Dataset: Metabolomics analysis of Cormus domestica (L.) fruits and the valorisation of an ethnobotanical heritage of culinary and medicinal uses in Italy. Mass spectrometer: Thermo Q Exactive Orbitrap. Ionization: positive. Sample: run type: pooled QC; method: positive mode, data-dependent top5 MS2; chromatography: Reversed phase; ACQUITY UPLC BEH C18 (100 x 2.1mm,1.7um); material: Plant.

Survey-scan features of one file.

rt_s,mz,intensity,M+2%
263,436.2174,3.1e6,-
263,353.0841,2.5e6,-
263,137.0595,2.2e6,-
263,363.1622,2.2e6,-
263,358.2069,1.7e6,-
263,304.2117,1.6e6,-
263,248.1491,8.9e5,-
263,304.1753,8.5e5,-
263,133.0646,7.4e5,-
263,183.1014,3.7e6,-
263,163.0387,3.0e6,-
263,239.0887,2.7e6,-
263,253.1044,2.7e6,-
263,165.0901,2.2e6,-
263,276.1804,1.6e6,-
263,377.0840,1.2e6,-
263,372.1861,8.9e5,-
263,199.0963,5.6e5,-
264,169.0858,6.8e6,-
264,262.1647,3.4e6,-
264,245.1381,2.5e6,-
264,234.1333,1.3e6,-
264,287.1469,6.0e5,-
265,134.9963,5.2e6,-
265,470.3697,2.7e6,-
265,127.1116,2.6e6,-
265,145.1221,2.5e6,-
265,492.3515,1.7e6,-
265,129.0908,1.4e6,-
265,195.0987,1.2e6,-
265,183.0623,1.0e6,-
265,171.0332,6.8e5,-
266,209.1145,6.6e6,-
266,337.0915,2.6e6,-
266,359.0733,2.4e6,-
266,354.1180,1.3e6,-
267,292.2116,2.1e6,-
267,293.1470,1.9e6,-
267,143.1065,1.4e6,-
267,355.1020,1.2e6,-
267,325.1730,2.6e6,-
267,147.0438,2.3e6,-
267,441.1154,1.5e6,-
267,605.2198,1.4e6,-
267,245.1857,1.4e6,-
267,339.1072,1.3e6,-
267,158.0962,1.1e6,-
267,249.1119,9.8e5,-
267,361.0891,9.7e5,-
267,271.1649,9.7e5,-
267,379.1360,9.4e5,-
268,227.1250,5.0e6,-
268,373.1829,3.1e6,-
268,205.0832,2.7e6,-
268,165.0909,2.2e6,-
268,228.1592,2.2e6,-
268,143.0337,2.1e6,-
268,320.2065,1.1e6,-
268,203.1275,7.1e5,-
269,225.1091,1.6e6,-
269,387.1621,9.9e5,-
269,137.9798,6.5e5,-
270,351.1046,5.4e6,-
270,211.0936,5.0e6,-
270,346.1492,3.7e6,-
270,155.1064,2.4e6,-
270,341.1567,1.8e6,-
270,403.1570,1.3e6,-
270,415.1933,1.1e6,-
270,364.2325,6.8e5,-
271,281.0993,2.0e6,-
271,435.1832,1.5e6,-
271,281.1357,8.6e5,-
271,130.9649,7.7e5,-
271,353.1566,7.0e5,-
271,128.1068,7.0e5,-
271,304.1752,6.9e5,-
271,214.1799,5.8e5,-
271,183.0624,1.7e6,-
271,367.1359,1.4e6,-
271,367.1960,6.8e5,-
271,314.1959,5.8e5,-
272,264.1956,6.1e6,-
272,185.1172,2.6e6,-
272,337.0915,2.4e6,-
272,359.0734,1.6e6,-
272,291.1200,1.5e6,-
272,371.1672,1.2e6,-
272,397.1465,8.7e5,-
273,207.0989,6.4e6,-
273,294.1909,3.4e6,-
273,193.0494,2.8e6,-
273,139.1116,2.2e6,-
273,233.0418,1.9e6,-
273,163.0387,1.6e6,-
273,228.0863,1.4e6,-
273,287.0889,1.4e6,-
273,127.1116,1.4e6,-
273,197.1173,1.1e6,-
273,189.1119,1.1e6,-
